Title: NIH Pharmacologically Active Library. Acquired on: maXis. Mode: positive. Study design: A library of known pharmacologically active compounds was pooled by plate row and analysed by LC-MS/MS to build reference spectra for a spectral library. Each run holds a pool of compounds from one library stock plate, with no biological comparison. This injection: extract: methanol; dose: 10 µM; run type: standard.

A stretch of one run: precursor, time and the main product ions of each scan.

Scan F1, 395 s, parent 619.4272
Mass: 619.434,409.147,240.960,141.015,242.951,421.892,537.409,576.389,180.944,405.136,407.142,202.957,367.109,617.444
Intensity: 100,83,78,45,44,40,39,39,38,38,38,37,37,37

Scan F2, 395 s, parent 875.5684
Mass: 537.393,538.395,361.179,189.126,362.177,539.376,540.394,299.962,133.057,323.119,357.242,404.183,417.939,535.289
Intensity: 100,45,38,17,15,10,9,8,7,7,7,7,6,6

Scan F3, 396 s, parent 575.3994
Mass: 240.959,248.734,443.535,315.187,133.068,351.845,397.233,411.156,223.115,347.235,409.668,394.380,471.347,404.207
Intensity: 100,66,62,57,54,48,47,46,45,45,45,44,43,42

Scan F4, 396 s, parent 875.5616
Mass: 537.393,361.177,538.402,539.397,362.177,189.131,435.175,301.056,364.201,133.077,541.077,184.893,214.111,241.254
Intensity: 100,71,49,21,16,12,9,9,9,9,9,8,8,8

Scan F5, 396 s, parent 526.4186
Mass: 282.184,133.084,177.112,444.362,137.130,381.343,138.020,196.948,109.106,131.067,228.228,482.212,316.843,208.110
Intensity: 100,98,98,80,78,78,75,73,69,69,69,69,67,65

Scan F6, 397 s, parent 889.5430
Mass: 537.394,538.397,376.307,237.028,159.130,146.166,425.378,468.870,414.780,85.995,140.968,288.921,253.040,377.141
Intensity: 100,39,30,20,17,17,17,16,16,15,15,15,15,15

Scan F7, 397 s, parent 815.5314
Mass: 537.395,538.393,813.546,201.974,807.545,416.850,811.549,460.243,356.907,382.829,591.128,309.110,501.091,616.055
Intensity: 100,33,32,19,17,17,17,16,16,16,16,15,15,15

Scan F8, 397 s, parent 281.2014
Mass: 184.114,150.026,149.019,185.147,219.055,175.990,198.087,169.091,172.120,254.118,210.133,149.095,156.886,196.108
Intensity: 100,52,51,48,46,44,44,42,42,41,40,39,38,37

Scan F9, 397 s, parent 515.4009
Mass: 143.015,115.020,145.009,133.030,385.177,53.893,140.835,338.233,68.084,195.081,499.390,144.017,439.349,327.683
Intensity: 100,54,31,30,21,20,20,18,17,17,17,16,16,16

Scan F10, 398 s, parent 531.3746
Mass: 251.100,329.686,177.106,333.117,212.158,213.107,143.025,186.080,250.180,286.224,104.994,161.027,261.143,449.373
Intensity: 100,97,95,84,81,79,74,74,74,74,72,72,72,72

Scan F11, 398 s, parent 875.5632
Mass: 537.391,538.387,361.183,160.903,510.738,262.164,312.222,753.701,229.888,224.068,364.292,385.177,360.167,537.465
Intensity: 100,61,33,26,26,26,25,24,23,22,22,22,21,21

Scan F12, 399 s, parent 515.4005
Mass: 143.015,115.021,143.041,106.055,144.023,398.295,117.022,349.170,393.262,114.939,105.001,288.187,123.120,134.039
Intensity: 100,88,26,21,18,18,18,17,16,16,15,15,15,14

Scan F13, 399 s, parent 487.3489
Mass: 371.078,388.238,306.119,242.973,345.194,305.162,459.266,162.901,373.336,149.134,185.091,391.240,393.227,216.175
Intensity: 100,87,85,83,83,80,80,78,78,74,74,74,74,72

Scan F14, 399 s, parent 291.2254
Mass: 179.107,180.112,185.860,106.063,95.058,289.198,84.008,274.219,107.076,204.175,184.890,204.907,133.059,161.088
Intensity: 100,53,39,38,30,29,28,28,27,27,26,26,24,24

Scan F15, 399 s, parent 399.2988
Mass: 396.363,109.075,308.103,234.221,186.988,283.332,319.214,254.150,286.059,137.133,310.140,224.133,277.970,311.930
Intensity: 100,93,91,89,87,87,87,84,84,78,78,76,69,67

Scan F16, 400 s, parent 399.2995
Mass: 102.064,61.088,122.093,227.063,135.041,209.099,119.086,218.111,142.824,251.855,271.878,107.964,168.081,189.106
Intensity: 100,97,90,90,86,81,77,76,74,74,74,73,71,71

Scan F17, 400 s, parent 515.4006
Mass: 143.017,144.020,115.022,145.014,161.032,161.085,116.111,255.176,191.140,291.216,90.998,241.134,513.414,116.885
Intensity: 100,30,23,23,14,14,14,14,13,13,12,12,12,12

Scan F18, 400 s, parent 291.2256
Mass: 179.106,133.068,206.077,161.098,196.906,247.236,192.113,200.036,249.168,209.125,279.113,105.029,235.169,274.095
Intensity: 100,63,59,49,48,48,43,41,41,37,36,31,31,30

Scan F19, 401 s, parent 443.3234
Mass: 181.164,93.081,177.162,293.912,156.092,411.229,273.166,441.309,197.116,198.981,294.219,357.246,398.240,146.935
Intensity: 100,98,94,94,91,89,83,83,81,81,79,77,75,72

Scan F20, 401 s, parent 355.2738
Mass: 355.278,133.984,155.059,106.069,144.071,196.122,184.114,297.242,313.211,322.165,333.139,237.890,260.067,99.066
Intensity: 100,31,25,22,22,22,20,20,18,18,17,15,15,14

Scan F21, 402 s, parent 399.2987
Mass: 187.045,153.093,118.966,256.966,249.036,283.268,303.305,356.167,81.012,184.892,234.190,133.112,269.824,194.934
Intensity: 100,93,87,82,72,72,72,66,64,64,61,59,59,57

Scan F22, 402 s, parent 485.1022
Mass: 226.047,242.177,442.174,363.184,109.048,159.120,303.180,369.294,394.688,109.102,337.900,483.367,290.167,306.220
Intensity: 100,85,85,83,75,75,75,75,75,73,73,73,70,68

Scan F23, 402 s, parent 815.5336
Mass: 537.392,538.393,539.394,540.393,469.810,307.311,488.223,567.938,419.178,158.963,697.092,480.252,391.303,665.374
Intensity: 100,54,31,28,24,24,23,22,21,21,21,20,19,19

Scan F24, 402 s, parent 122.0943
Mass: 106.067,90.842,99.351,106.445
Intensity: 100,59,49,24

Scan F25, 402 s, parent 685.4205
Mass: 683.439,331.278,220.933,202.130,199.122,385.197,198.095,107.959,184.901,312.089,216.986,229.152,664.902,648.124
Intensity: 100,92,89,80,78,78,74,72,71,69,68,68,68,66

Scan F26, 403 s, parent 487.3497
Mass: 105.881,333.207,248.019,137.123,172.117,284.922,337.128,448.685,238.766,445.163,445.281,351.170,484.579,139.112
Intensity: 100,98,92,87,85,85,83,83,81,81,77,75,75,73

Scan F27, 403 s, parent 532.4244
Mass: 143.011,216.977,404.127,200.080,445.310,463.228,161.186,515.377,421.209,436.247,411.196,304.053,473.211,252.164
Intensity: 100,63,59,55,53,53,52,49,48,48,47,45,45,43

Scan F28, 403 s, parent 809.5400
Mass: 537.397,539.379,538.397,250.174,541.394,222.153,338.116,490.838,537.691,537.460,379.999,204.958,355.273,261.104
Intensity: 100,65,63,30,27,22,21,21,21,20,20,19,17,17

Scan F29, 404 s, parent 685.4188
Mass: 264.188,210.769,287.150,343.923,616.292,640.338,507.496,537.377,422.006,443.062,466.150,248.925,339.097,640.530
Intensity: 100,86,82,82,80,80,78,78,76,76,76,71,71,71

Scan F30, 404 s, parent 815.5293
Mass: 537.394,538.392,539.386,605.304,813.558,303.128,494.877,295.877,537.303,287.117,727.947,323.223,482.802,260.160
Intensity: 100,56,23,19,17,15,15,14,14,13,13,13,13,12

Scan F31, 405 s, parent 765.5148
Mass: 537.388,395.171,250.193,255.157,465.970,242.837,293.148,317.190,385.185,156.984,600.826,449.103,185.120,257.167
Intensity: 100,88,82,82,80,78,78,78,78,77,75,73,72,68

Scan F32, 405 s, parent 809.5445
Mass: 537.399,538.399,490.759,614.283,293.141,469.689,712.404,357.186,773.512,87.117,452.352,104.046,225.865,297.238
Intensity: 100,42,41,36,34,31,31,31,31,29,29,28,27,26

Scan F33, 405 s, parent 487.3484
Mass: 216.102,183.057,151.151,236.156,405.228,118.886,426.409,159.098,254.909,367.689,377.319,246.864,485.386,221.107
Intensity: 100,54,49,49,43,42,40,39,39,38,38,37,37,35

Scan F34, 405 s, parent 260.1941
Mass: 244.168,245.175,230.154,229.146,188.106,246.174,231.157,119.090,71.002,147.106,203.129,158.862,214.129,235.116
Intensity: 100,60,28,18,11,10,9,8,7,7,7,7,7,7

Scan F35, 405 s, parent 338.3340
Mass: 234.998,216.986,106.067,144.958,162.127,98.052,212.144,187.097,224.148,203.155,257.266,282.204,109.102,182.094
Intensity: 100,68,38,38,38,37,37,37,36,35,34,34,33,32

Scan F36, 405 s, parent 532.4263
Mass: 375.269,250.914,490.812,465.278,128.956,178.006,265.056,156.949,161.128,304.193,309.117,181.123,301.214,216.975
Intensity: 100,97,93,88,74,72,72,71,71,71,71,67,66,64

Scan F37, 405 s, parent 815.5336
Mass: 537.390,538.397,813.544,539.412,538.698,794.550,540.399,471.326,162.901,218.920,529.920,462.753,413.188,560.789
Intensity: 100,36,31,18,14,13,12,12,12,12,12,11,11,11

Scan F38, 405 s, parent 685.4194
Mass: 415.774,171.098,307.140,334.284,315.205,332.946,343.244,244.166,485.289,369.175,520.996,651.229,671.477,287.103
Intensity: 100,96,94,90,80,80,80,78,78,72,72,72,70,68

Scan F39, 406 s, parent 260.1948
Mass: 244.169,245.176,230.154,228.134,246.180,235.118,229.145,231.160,217.149,215.131,214.124,106.063,170.101,203.126
Intensity: 100,30,17,11,6,6,6,6,5,4,3,3,3,3

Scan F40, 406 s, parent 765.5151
Mass: 537.393,178.995,402.752,579.888,686.799,249.171,281.182,737.084,193.041,250.158,92.908,539.401,455.333,253.101
Intensity: 100,68,63,57,53,52,49,48,47,46,45,44,43,42

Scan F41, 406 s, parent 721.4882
Mass: 333.313,487.810,385.160,559.442,464.733,556.457,195.067,155.057,439.191,650.071,155.903,197.930,386.174,525.280
Intensity: 100,92,85,80,78,78,77,75,75,73,72,72,70,68

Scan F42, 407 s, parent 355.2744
Mass: 355.276,53.906,214.122,285.168,161.044,267.155,110.943,133.065,164.080,211.116,113.077,243.861,289.127,138.945
Intensity: 100,42,41,39,36,33,32,30,30,29,28,28,28,26

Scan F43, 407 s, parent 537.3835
Mass: 370.221,311.930,369.198,531.309,119.083,135.122,175.023,482.102,530.382,180.182,271.170,391.173,290.713,384.092
Intensity: 100,79,77,76,67,64,64,63,60,59,55,54,53,53

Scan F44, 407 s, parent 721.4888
Mass: 204.924,685.431,243.951,365.151,310.073,606.489,606.562,510.814,618.815,191.010,394.759,630.919,641.734,129.991
Intensity: 100,77,76,76,74,74,74,73,73,71,71,69,69,68

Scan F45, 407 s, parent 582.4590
Mass: 368.351,311.292,369.353,123.115,394.365,312.298,115.040,102.092,360.972,329.317,281.178,288.156,251.179,341.145
Intensity: 100,61,26,17,12,10,8,8,7,7,6,6,5,5

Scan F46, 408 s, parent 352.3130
Mass: 133.062,163.151,121.085,181.941,125.093,144.076,237.191,230.857,321.155,350.290,285.174,165.165,221.054,305.165
Intensity: 100,47,40,40,39,39,39,36,35,35,34,33,32,30

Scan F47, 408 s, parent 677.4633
Mass: 537.402,538.408,621.437,102.085,455.214,585.156,335.139,628.382,557.461,480.037,137.053,323.217,280.231,537.441
Intensity: 100,84,81,80,78,78,77,77,75,74,72,71,70,65

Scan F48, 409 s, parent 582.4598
Mass: 368.351,311.292,102.092,369.355,123.117,312.294,582.459,394.364,115.040,328.317,128.106,124.120,215.943,309.993
Intensity: 100,58,23,22,21,20,11,10,9,7,6,6,5,5

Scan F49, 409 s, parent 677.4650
Mass: 448.546,601.255,481.262,416.256,522.518,607.392,647.252,244.122,385.200,642.975,463.254,673.230,86.122,278.850
Intensity: 100,100,96,93,93,89,87,85,85,85,84,82,78,78

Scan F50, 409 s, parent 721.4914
Mass: 685.428,537.409,481.264,147.085,719.471,497.277,360.250,664.978,403.731,566.373,225.043,498.314,344.196,426.795
Intensity: 100,70,69,68,64,60,58,58,55,52,51,51,49,49

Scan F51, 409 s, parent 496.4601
Mass: 339.316,496.467,396.412,356.355,396.372,494.284,228.156,397.380,338.335,102.092,103.091,199.841,355.281,357.351
Intensity: 100,91,71,66,65,64,59,59,54,53,53,53,53,50

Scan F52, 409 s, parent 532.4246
Mass: 143.017,161.023,342.146,105.004,183.116,177.114,256.165,355.337,132.983,233.073,115.022,144.018,359.249,369.189
Intensity: 100,64,39,38,36,36,31,30,29,29,28,28,27,26

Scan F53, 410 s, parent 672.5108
Mass: 81.943,537.386,538.408,303.176,80.919,133.086,411.769,494.784,353.220,239.123,111.044,229.125,277.887,224.834
Intensity: 100,84,84,79,77,67,65,61,60,59,55,55,54,50

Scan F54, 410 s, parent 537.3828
Mass: 369.199,401.244,279.136,163.934,535.216,125.131,450.310,349.962,375.145,172.047,207.038,317.112,422.313,216.113
Intensity: 100,79,77,75,70,69,69,68,66,63,63,63,63,62

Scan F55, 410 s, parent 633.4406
Mass: 450.783,537.375,252.054,560.360,220.067,158.962,405.244,437.250,630.650,630.950,618.820,164.138,414.982,583.858
Intensity: 100,95,94,86,81,80,80,80,80,75,73,72,72,72

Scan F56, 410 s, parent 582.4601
Mass: 368.354,311.293,123.117,369.354,312.293,328.314,394.359,102.090,310.308,356.697,238.886,311.228,131.151,273.133
Intensity: 100,79,38,34,30,26,25,23,19,17,14,14,14,14

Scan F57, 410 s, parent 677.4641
Mass: 537.396,674.265,437.199,404.159,435.515,543.647,409.273,589.058,349.181,673.898,177.016,387.199,127.078,242.753
Intensity: 100,72,69,67,65,63,57,57,56,56,54,54,51,51

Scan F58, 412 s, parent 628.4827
Mass: 253.022,190.906,311.308,133.109,234.998,626.339,133.086,593.357,368.178,385.158,398.382,444.865,534.880,341.370
Intensity: 100,89,87,85,85,83,81,81,77,75,75,75,72,68

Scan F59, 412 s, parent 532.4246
Mass: 115.018,119.094,189.054,407.793,404.187,501.225,248.169,172.102,495.368,123.065,530.433,143.018,150.139,225.148
Intensity: 100,48,43,36,34,33,32,29,29,28,27,26,26,26

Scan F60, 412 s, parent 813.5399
Mass: 537.396,538.391,551.654,123.113,446.710,735.604,297.169,393.223,413.844,703.127,283.238,735.517,189.923,813.547
Intensity: 100,42,22,20,19,18,17,17,17,16,16,16,15,15

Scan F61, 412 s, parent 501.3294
Mass: 233.828,95.087,208.116,313.229,226.961,147.119,196.973,273.179,309.254,119.072,499.302,179.117,384.217,401.224
Intensity: 100,95,86,86,85,81,80,78,75,71,70,68,66,64

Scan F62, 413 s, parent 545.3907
Mass: 120.919,388.717,136.942,220.936,349.211,512.157,289.053,342.939,526.371,542.275,489.292,139.072,348.999,418.269
Intensity: 100,100,98,85,83,83,80,77,77,77,75,73,73,73

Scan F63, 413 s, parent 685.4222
Mass: 102.865,663.112,228.939,521.728,537.419,215.760,430.855,683.452,399.762,637.346,251.085,551.038,552.328,538.403
Intensity: 100,95,86,79,79,75,73,71,70,67,65,65,65,63

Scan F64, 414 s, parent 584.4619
Mass: 368.352,311.292,133.087,333.168,323.227,582.829,156.949,367.235,115.031,547.111,387.388,393.183,582.888,403.172
Intensity: 100,60,47,45,42,42,41,41,40,40,36,35,35,34

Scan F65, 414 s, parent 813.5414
Mass: 537.400,538.372,538.405,252.879,482.243,431.149,654.300,169.125,280.932,531.603,557.528,308.009,810.524,713.345
Intensity: 100,30,22,21,21,19,18,18,17,16,16,15,15,15

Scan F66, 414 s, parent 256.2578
Mass: 184.119,102.092,171.102,166.074,113.012,115.971,117.113,158.080,236.134,152.060,177.897,212.112,103.096,186.184
Intensity: 100,90,80,74,63,61,61,60,59,55,55,54,51,51

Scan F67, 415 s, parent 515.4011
Mass: 143.018,133.031,324.223,244.888,115.026,123.111,81.916,128.956,252.971,515.400,119.016,283.255,117.020,300.279
Intensity: 100,37,30,25,24,23,21,21,19,19,18,18,17,17

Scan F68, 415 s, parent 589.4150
Mass: 270.161,390.162,184.896,336.150,220.983,319.171,334.204,393.203,455.295,255.208,183.100,251.157,179.179,203.144
Intensity: 100,81,79,77,76,76,76,76,73,71,69,63,60,60

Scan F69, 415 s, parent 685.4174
Mass: 537.388,207.069,539.400,174.108,64.882,640.984,228.213,319.961,347.257,171.061,278.116,369.183,412.182,683.418
Intensity: 100,77,70,69,68,65,63,63,63,61,61,61,61,61

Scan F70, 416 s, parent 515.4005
Mass: 143.015,115.021,356.152,368.338,97.100,140.998,285.171,145.016,239.147,105.003,213.119,239.178,411.188,110.939
Intensity: 100,92,54,49,48,47,46,44,44,43,43,43,43,42

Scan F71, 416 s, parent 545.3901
Mass: 329.140,369.894,192.087,241.143,253.012,142.941,501.416,158.113,444.462,353.172,181.051,307.150,396.367,460.768
Intensity: 100,94,83,75,75,73,73,70,68,65,63,63,63,63

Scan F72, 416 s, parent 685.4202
Mass: 354.096,353.263,337.093,602.848,271.855,260.866,533.178,298.036,329.252,423.201,566.454,357.144,398.283,354.265
Intensity: 100,78,48,44,35,32,32,30,30,30,29,29,29,28

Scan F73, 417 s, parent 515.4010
Mass: 143.016,144.018,115.022,116.028,336.884,455.426,97.999,89.005,348.697,244.938,104.999,147.061,235.911,327.189
Intensity: 100,37,32,26,26,25,23,22,22,19,18,18,17,17

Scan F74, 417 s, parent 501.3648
Mass: 118.962,443.330,231.097,428.998,455.448,475.452,158.960,284.825,179.104,279.199,195.067,252.873,264.007,382.276
Intensity: 100,100,88,86,86,76,73,73,71,69,68,68,68,68

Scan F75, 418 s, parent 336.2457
Mass: 224.127,336.247,195.092,151.096,138.994,110.058,152.111,109.100,136.111,150.092,179.115,317.307,94.883,219.114
Intensity: 100,63,33,27,21,20,20,19,19,19,18,17,17,16

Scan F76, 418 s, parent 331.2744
Mass: 148.086,221.072,125.031,185.120,91.055,149.020,240.273,287.093,166.940,227.171,184.939,305.127,184.114,254.909
Intensity: 100,79,74,74,71,71,69,68,63,60,56,53,48,48

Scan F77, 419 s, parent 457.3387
Mass: 131.092,384.217,237.949,175.152,242.077,266.887,208.883,372.168,201.005,415.498,207.955,160.119,359.367,379.208
Intensity: 100,91,85,78,78,77,72,72,71,69,66,65,65,65

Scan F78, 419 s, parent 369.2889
Mass: 183.092,337.933,131.069,110.098,178.085,356.216,133.096,308.247,146.111,138.132,165.068,282.137,282.167,313.338
Intensity: 100,98,83,77,75,75,73,72,70,68,68,67,65,65

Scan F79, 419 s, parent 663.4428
Mass: 495.256,383.142,607.386,439.198,140.946,297.828,496.250,385.161,150.127,236.998,528.491,132.981,382.300,496.694
Intensity: 100,51,45,34,31,31,29,29,26,26,25,24,24,24

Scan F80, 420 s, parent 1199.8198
Mass: 537.393,685.433,538.397,539.396,686.439,528.354,524.472,251.107,857.899,226.955,686.627,540.404,773.772,476.373
Intensity: 100,43,31,21,14,12,12,11,11,11,11,10,10,10

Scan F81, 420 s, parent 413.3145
Mass: 109.006,338.284,93.071,163.899,263.235,196.836,366.419,108.082,116.857,156.102,291.212,150.037,281.351,300.094
Intensity: 100,86,82,82,82,80,80,77,68,67,67,65,65,65

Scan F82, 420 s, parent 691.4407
Mass: 158.105,97.041,219.179,307.110,293.182,153.892,522.332,649.549,207.106,302.138,311.277,579.006,576.184,593.371
Intensity: 100,82,70,70,67,64,64,64,63,63,63,63,61,61

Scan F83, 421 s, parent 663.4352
Mass: 439.204,661.468,495.267,551.348,496.271,661.500,620.525,119.090,421.258,262.925,307.995,328.069,551.312,463.250
Intensity: 100,53,52,46,34,34,31,29,29,27,27,27,26,26

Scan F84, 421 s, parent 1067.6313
Mass: 553.255,554.255,555.262,537.390,553.378,419.178,538.402,556.248,551.428,184.888,420.181,417.236,554.367,607.352
Intensity: 100,33,11,7,5,5,4,4,4,3,3,3,3,3

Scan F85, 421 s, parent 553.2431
Mass: 419.180,551.356,188.040,534.774,309.166,320.870,194.082,218.125,125.100,323.195,509.862,105.065,115.964,299.080
Intensity: 100,33,32,32,31,29,28,28,27,27,27,27,27,27

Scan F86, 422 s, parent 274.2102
Mass: 258.184,259.190,244.168,230.152,260.196,174.093,243.162,245.172,228.137,148.110,217.143,174.130,231.153,202.121
Intensity: 100,70,35,12,12,11,10,10,7,6,6,6,6,6

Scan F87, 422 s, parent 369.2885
Mass: 226.165,130.156,89.871,213.171,219.117,158.982,256.255,283.262,178.981,190.093,324.326,366.377,277.211,205.100
Intensity: 100,84,78,75,73,52,52,52,51,49,46,46,45,40

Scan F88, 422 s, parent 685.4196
Mass: 540.385,143.107,395.753,370.296,237.139,361.279,553.229,343.219,496.255,541.260,625.398,317.197,508.779,382.078
Intensity: 100,95,91,81,72,72,72,70,70,70,70,68,68,67

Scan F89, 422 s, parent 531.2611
Mass: 119.086,143.017,105.067,362.172,191.110,154.198,240.958,220.126,263.124,93.066,104.060,122.058,157.098,159.138
Intensity: 100,70,38,34,33,32,31,30,30,30,30,30,30,29

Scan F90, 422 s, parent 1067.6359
Mass: 553.254,554.259,555.251,419.177,537.409,267.186,159.100,547.096,571.287,539.398,538.398,553.442,490.217,498.332
Intensity: 100,42,11,7,6,5,5,5,5,5,4,4,4,4

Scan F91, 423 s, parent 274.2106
Mass: 258.184,259.191,244.167,260.197,230.153,243.159,174.093,229.144,245.176,175.094,242.156,217.148,249.134,231.160
Intensity: 100,35,19,9,8,7,5,5,5,4,4,3,3,3
